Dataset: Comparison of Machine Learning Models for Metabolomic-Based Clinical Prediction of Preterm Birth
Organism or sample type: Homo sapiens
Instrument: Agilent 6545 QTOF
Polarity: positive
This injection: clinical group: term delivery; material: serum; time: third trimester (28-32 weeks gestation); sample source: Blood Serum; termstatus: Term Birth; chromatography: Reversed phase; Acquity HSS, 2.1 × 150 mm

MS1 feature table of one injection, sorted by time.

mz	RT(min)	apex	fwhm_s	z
295.644	10.13	9.5e2	6	-
298.144	10.13	8.3e2	7	-
587.311	10.13	6.9e2	5	-
522.796	10.13	6.4e2	5	2
595.256	10.13	6.3e2	6	-
276.633	10.13	5.7e2	7	-
576.279	10.14	8.1e2	6	-
292.654	10.15	1.6e3	7	2
540.822	10.15	4.8e2	4	-
267.172	10.15	3.4e3	4	1
98.984	10.15	1.3e3	4	-
582.893	10.15	1.3e3	14	-
445.312	10.15	7.1e2	6	-
312.229	10.16	6.2e2	5	-
301.641	10.16	4.8e2	5	-
585.370	10.17	3.3e3	13	2
869.579	10.17	1.3e3	12	-
583.394	10.18	9.4e2	13	-
870.581	10.19	6.0e2	12	-
490.635	10.19	5.5e2	15	-
574.380	10.20	5.7e2	12	2
425.285	10.20	8.7e2	3	-
702.443	10.21	6.4e2	14	-
663.427	10.21	5.4e2	7	-
443.807	10.21	2.0e3	11	1
435.293	10.21	6.6e2	14	-
369.098	10.22	1.8e3	3	1
475.959	10.22	6.3e2	13	3
364.142	10.22	5.1e2	3	-
630.477	10.22	7.2e2	9	-
636.436	10.23	1.3e3	11	1
444.308	10.23	1.0e3	11	-
564.360	10.23	8.7e2	13	-
392.174	10.23	6.3e2	4	-
319.223	10.24	2.6e3	6	1
560.879	10.24	1.9e3	11	2
552.364	10.24	7.1e2	13	-
321.239	10.24	5.7e2	11	-
544.336	10.25	1.8e3	5	1
280.654	10.25	1.3e3	6	2
677.953	10.26	5.8e2	12	2
447.287	10.27	9.6e2	11	-
345.166	10.27	3.0e3	4	1
680.431	10.28	1.0e3	14	-
287.198	10.28	1.2e3	5	-
92.503	10.28	5.1e2	18	-
69.994	10.29	7.6e2	66	-
261.182	10.29	5.3e2	7	-
825.553	10.30	1.9e3	12	1
421.793	10.30	1.7e3	10	2
204.139	10.30	1.1e3	3	-
680.932	10.30	7.1e2	13	-
511.286	10.30	5.6e2	4	-
561.882	10.30	4.7e2	12	-
541.846	10.31	3.2e3	12	1
347.255	10.31	7.3e2	8	-
413.280	10.31	4.9e2	11	-
530.353	10.32	6.4e2	11	2
542.347	10.32	1.0e3	13	-
446.608	10.33	5.9e2	10	-
293.208	10.34	5.5e2	10	-
538.867	10.34	2.0e3	12	2
658.418	10.34	1.7e3	13	-
259.631	10.34	8.0e2	3	-
461.284	10.34	7.2e2	13	-
297.240	10.34	5.6e2	4	-
591.406	10.35	3.2e3	9	1
502.289	10.36	1.3e3	4	-
166.580	10.36	5.8e2	4	-
586.450	10.36	5.4e2	11	-
295.169	10.36	5.3e2	2	-
198.601	10.36	1.2e3	4	2
655.939	10.36	7.6e2	12	-
291.161	10.37	1.3e3	3	2
409.265	10.37	9.5e2	9	-
425.277	10.37	7.5e2	12	-
460.279	10.37	6.1e2	3	-
399.174	10.37	3.3e3	4	1
224.093	10.37	1.5e3	4	2
658.919	10.37	1.1e3	13	2
795.541	10.37	9.7e2	9	1
639.384	10.37	7.3e2	3	-
253.143	10.37	6.6e2	4	-
225.091	10.37	6.0e2	4	-
311.674	10.37	4.8e2	2	-
175.111	10.37	4.7e2	3	-
328.179	10.38	2.7e3	3	2
393.157	10.38	2.3e3	3	1
438.297	10.38	1.7e3	4	-
416.165	10.38	1.6e3	3	-
347.182	10.38	1.2e3	4	-
221.117	10.38	9.7e2	4	-
203.580	10.38	7.0e2	4	2
410.147	10.38	6.1e2	3	-
291.090	10.38	5.6e2	4	-
319.187	10.38	7.6e2	4	-
311.162	10.38	5.4e2	3	-
312.362	10.38	5.1e2	22	-
333.145	10.39	3.2e3	4	1
249.184	10.39	2.0e3	4	-
656.441	10.39	6.0e2	13	-
215.106	10.39	5.0e2	3	-
367.245	10.39	9.7e2	4	-
285.153	10.40	2.6e3	3	2
517.355	10.40	1.1e3	13	-
587.271	10.40	4.8e2	4	-
519.833	10.41	3.3e3	11	2
513.341	10.41	1.7e3	3	1
569.299	10.41	1.5e3	3	1
575.315	10.41	1.2e3	3	-
439.252	10.41	7.0e2	2	-
365.135	10.41	6.6e2	4	-
402.760	10.42	1.2e3	12	-
524.658	10.42	4.9e2	12	3
263.198	10.42	3.1e3	5	1
516.854	10.42	2.3e3	13	1
341.208	10.42	1.3e3	7	1
576.409	10.42	1.1e3	5	1
489.338	10.42	1.0e3	4	-
434.754	10.42	7.1e2	4	2
636.404	10.43	2.1e3	13	2
633.927	10.43	9.3e2	12	-
508.338	10.43	9.0e2	13	-
776.571	10.43	5.4e2	13	-
781.527	10.43	3.0e3	10	1
247.226	10.43	6.6e2	4	-
445.312	10.44	2.3e3	4	1
399.780	10.44	4.9e2	13	-
402.258	10.44	2.9e3	13	-
104.107	10.44	1.7e3	5	-
308.279	10.44	6.6e2	4	-
290.639	10.44	6.5e2	7	-
533.149	10.45	1.1e3	4	-
612.323	10.45	5.3e2	5	-
140.068	10.46	1.2e3	6	-
451.229	10.46	1.1e3	4	1
291.252	10.46	5.1e2	4	-
289.641	10.46	1.3e3	4	2
606.306	10.46	5.6e2	7	-
281.657	10.46	4.8e2	5	-
634.428	10.47	6.2e2	13	-
288.641	10.47	4.9e2	4	-
480.344	10.48	1.3e3	5	-
353.229	10.49	1.2e3	4	-
597.359	10.49	5.9e2	4	-
249.124	10.49	2.3e3	4	2
482.359	10.49	1.8e3	6	1
221.117	10.49	1.8e3	3	-
503.258	10.49	1.5e3	3	1
258.111	10.49	6.0e2	3	-
294.206	10.50	2.0e3	4	1
497.243	10.50	1.3e3	3	1
441.283	10.50	7.1e2	3	-
515.213	10.50	4.9e2	3	-
315.135	10.50	6.9e2	4	-
161.096	10.50	4.9e2	3	-
509.981	10.52	5.1e2	15	-
494.841	10.53	2.2e3	12	1
611.913	10.53	1.1e3	14	-
346.133	10.53	5.7e2	5	-
379.208	10.53	5.7e2	5	-
547.380	10.54	1.5e3	9	-
486.327	10.54	7.9e2	11	2
737.501	10.55	3.5e3	10	-
614.392	10.55	2.7e3	13	2
335.182	10.55	8.4e2	4	-
732.544	10.55	6.6e2	12	-
495.342	10.55	1.2e3	13	-
612.415	10.58	7.7e2	13	-
738.504	10.58	1.2e3	11	-
495.307	10.58	6.4e2	12	3
380.245	10.59	9.3e2	8	2
537.338	10.59	5.6e2	4	-
590.402	10.60	9.9e2	14	-
289.213	10.60	6.6e2	15	-
459.789	10.61	4.9e2	6	-
592.379	10.62	3.3e3	13	1
476.309	10.62	8.8e2	10	-
331.187	10.62	6.4e2	4	-
493.312	10.62	5.8e2	4	-
581.386	10.62	5.0e2	7	-
480.632	10.62	6.8e2	10	3
311.198	10.62	6.2e2	4	-
317.208	10.63	7.2e2	6	-
472.828	10.63	2.3e3	11	-
399.198	10.64	1.1e3	4	-
927.619	10.64	7.1e2	8	-
592.880	10.64	2.2e3	13	-
236.164	10.64	1.7e3	4	-
361.234	10.64	5.5e2	5	-
296.153	10.65	1.2e3	3	-
473.329	10.65	1.1e3	11	-
262.144	10.65	3.0e3	4	1
199.094	10.65	2.6e3	5	2
421.232	10.65	2.3e3	3	1
589.901	10.65	1.6e3	13	1
161.096	10.65	9.6e2	3	-
399.249	10.66	7.9e2	4	-
101.949	10.66	5.2e2	44	-
709.451	10.67	7.1e2	11	-
316.666	10.67	4.8e2	2	-
464.313	10.67	1.3e3	8	1
366.138	10.67	1.1e3	8	-
142.976	10.68	5.8e2	57	-
559.373	10.68	5.1e2	15	-
283.224	10.69	1.0e3	5	-
91.504	10.70	2.9e3	137	-
693.475	10.70	2.7e3	10	1
115.964	10.70	1.7e3	228	-
327.250	10.71	6.6e2	12	-
568.389	10.72	1.1e3	12	2
371.275	10.72	7.1e2	11	-
503.354	10.73	5.2e2	8	-
331.187	10.73	7.5e2	5	-
687.940	10.73	6.2e2	11	-
567.888	10.74	1.7e3	13	1
465.956	10.74	6.6e2	14	3
117.959	10.74	6.5e2	132	-
688.519	10.74	5.2e2	11	-
450.814	10.75	1.7e3	12	2
687.438	10.75	9.2e2	14	1
453.794	10.76	2.2e3	12	2
421.254	10.76	5.6e2	4	-
883.594	10.78	8.9e2	10	-
397.197	10.78	5.6e2	6	-
78.999	10.78	5.1e2	118	-
571.368	10.79	8.4e2	13	-
347.255	10.79	4.7e2	10	-
442.301	10.79	6.9e2	10	-
335.124	10.80	1.2e3	4	-
665.425	10.80	1.3e3	13	2
567.349	10.81	1.5e3	5	1
367.187	10.81	1.0e3	6	-
546.376	10.81	1.1e3	14	2
662.947	10.81	6.8e2	12	2
537.361	10.81	5.7e2	13	2
451.280	10.84	4.8e2	9	-
545.875	10.84	1.8e3	13	-
438.788	10.85	6.1e2	9	-
409.197	10.85	3.0e3	4	1
431.279	10.87	2.8e3	12	2
438.287	10.87	1.3e3	6	-
549.355	10.87	8.1e2	11	-
508.375	10.87	7.4e2	8	-
649.448	10.88	1.7e3	9	-
643.412	10.88	1.6e3	14	-
428.801	10.88	1.2e3	9	2
314.305	10.89	1.4e3	2	-
643.914	10.89	1.2e3	13	-
518.367	10.90	9.2e2	3	-
650.451	10.90	5.7e2	10	-
567.349	10.90	2.1e3	3	1
269.247	10.90	1.6e3	4	-
839.568	10.90	1.4e3	8	1
853.583	10.90	5.5e2	9	-
490.336	10.91	1.0e3	3	1
341.206	10.91	7.3e2	3	-
343.223	10.91	6.9e2	4	-
439.306	10.91	5.8e2	3	-
517.274	10.91	2.8e3	2	1
695.396	10.91	1.4e3	3	1
239.131	10.91	7.9e2	4	-
530.356	10.91	6.2e2	3	-
285.136	10.91	5.6e2	4	-
644.415	10.91	5.0e2	14	-
226.951	10.92	1.9e3	2	-
90.976	10.92	1.2e3	3	-
245.148	10.92	6.3e2	3	-
298.130	10.92	5.2e2	5	-
515.347	10.92	5.2e2	14	-
339.157	10.92	2.9e3	4	1
280.160	10.92	1.3e3	5	-
640.934	10.92	7.7e2	11	2
369.127	10.93	2.3e3	3	1
465.245	10.93	1.1e3	4	1
140.068	10.93	5.6e2	6	-
107.966	10.93	5.0e2	19	-
524.363	10.94	1.0e3	13	-
363.110	10.94	7.2e2	4	-
327.250	10.94	5.3e2	7	-
317.114	10.94	5.2e2	4	-
324.216	10.95	2.1e3	4	1
200.083	10.95	5.8e2	4	-
205.085	10.95	4.9e2	4	-
411.092	10.96	6.6e2	3	-
409.198	10.96	2.4e3	5	1
523.861	10.96	1.7e3	13	-
621.399	10.97	1.8e3	13	-
393.223	10.98	5.4e2	5	-
445.293	10.98	5.2e2	4	-
425.249	10.99	5.4e2	3	-
622.402	11.00	6.3e2	13	-
618.921	11.00	9.2e2	13	2
253.143	11.01	2.2e3	3	1
354.263	11.01	3.2e3	3	1
621.901	11.01	1.2e3	13	-
309.205	11.01	6.3e2	5	-
347.161	11.02	6.2e2	4	-
501.848	11.04	1.6e3	12	-
380.190	11.05	1.7e3	6	-
795.542	11.05	1.4e3	10	1
355.245	11.05	1.1e3	4	-
409.265	11.06	1.8e3	11	-
502.350	11.06	1.1e3	11	2
409.768	11.08	7.5e2	11	-
327.229	11.08	3.5e3	4	1
504.828	11.09	2.1e3	12	-
605.422	11.11	7.0e2	9	-
340.393	11.11	6.1e2	21	-
347.255	11.11	5.4e2	13	-
599.386	11.11	2.4e3	12	1
596.908	11.11	1.2e3	13	2
327.249	11.12	5.8e2	7	-
599.888	11.13	1.5e3	12	2
186.583	11.13	6.6e2	3	-
694.446	11.17	5.9e2	13	-
391.187	11.18	1.1e3	16	-
361.176	11.20	2.3e3	5	1
483.316	11.21	5.0e2	14	-
751.516	11.21	1.1e3	10	-
352.245	11.21	6.5e2	4	-
482.314	11.22	3.1e3	11	2
574.895	11.23	1.2e3	13	1
581.364	11.23	1.0e3	4	1
752.519	11.23	4.7e2	9	-
479.835	11.23	1.2e3	11	2
366.207	11.24	1.3e3	3	1
577.373	11.24	2.1e3	13	2
672.433	11.26	7.3e2	13	2
575.397	11.26	7.1e2	12	-
349.176	11.27	1.2e3	4	1
439.188	11.31	2.1e3	4	1
211.112	11.31	1.1e3	4	2
753.437	11.31	8.2e2	2	-
507.328	11.31	6.0e2	8	-
173.132	11.31	5.2e2	3	-
385.168	11.31	1.1e3	4	-
190.599	11.31	6.4e2	5	-
479.260	11.31	6.1e2	6	-
595.344	11.32	6.4e2	2	-
409.256	11.32	5.6e2	4	-
532.383	11.33	1.1e3	4	1
555.862	11.33	1.1e3	12	-
321.239	11.33	9.8e2	4	-
463.301	11.33	6.4e2	6	-
419.276	11.33	6.3e2	7	-
375.249	11.33	5.7e2	8	-
460.300	11.36	2.1e3	11	2
553.384	11.36	7.1e2	10	-
457.822	11.37	8.8e2	11	-
555.360	11.37	2.2e3	11	1
467.307	11.38	1.2e3	9	2
552.882	11.38	1.1e3	12	-
707.490	11.39	6.4e2	11	-
647.942	11.40	5.0e2	13	-
650.420	11.41	8.6e2	11	2
361.177	11.42	2.0e3	8	-
530.869	11.42	7.4e2	16	-
533.347	11.44	1.4e3	14	2
313.213	11.44	1.3e3	6	-
628.909	11.44	5.2e2	15	-
350.304	11.44	5.1e2	5	-
474.305	11.45	9.6e2	2	-
502.336	11.45	5.9e2	3	-
291.229	11.45	5.3e2	8	-
143.959	11.47	1.1e3	9	-
681.380	11.47	6.7e2	3	-
305.245	11.47	6.0e2	6	-
605.422	11.47	5.9e2	5	-
186.981	11.47	7.4e2	6	-
718.472	11.47	7.1e2	2	-
184.986	11.48	1.9e3	8	-
107.966	11.48	4.8e2	10	-
321.239	11.48	2.5e3	3	1
485.322	11.48	4.9e2	4	-
489.353	11.48	4.8e2	4	-
201.976	11.48	4.8e2	17	-
435.270	11.49	1.1e3	5	1
561.397	11.49	7.7e2	6	-
853.583	11.49	5.4e2	8	-
437.192	11.49	5.0e2	23	-
487.338	11.50	5.5e2	5	-
407.239	11.50	5.4e2	6	-
767.453	11.51	4.7e2	4	-
303.230	11.52	1.0e3	6	-
325.213	11.52	1.3e3	5	1
625.929	11.52	4.8e2	14	2
595.380	11.53	8.3e2	3	-
531.370	11.53	5.4e2	15	-
233.190	11.54	2.2e3	3	1
100.112	11.54	1.1e3	73	-
517.369	11.54	6.3e2	6	-
275.240	11.54	4.9e2	4	-
628.407	11.55	9.2e2	13	-
429.317	11.55	7.1e2	6	1
473.343	11.55	6.6e2	6	-
438.287	11.57	7.5e2	9	2
341.265	11.58	4.9e2	6	-
511.835	11.60	1.0e3	11	-
512.502	11.62	1.8e3	6	1
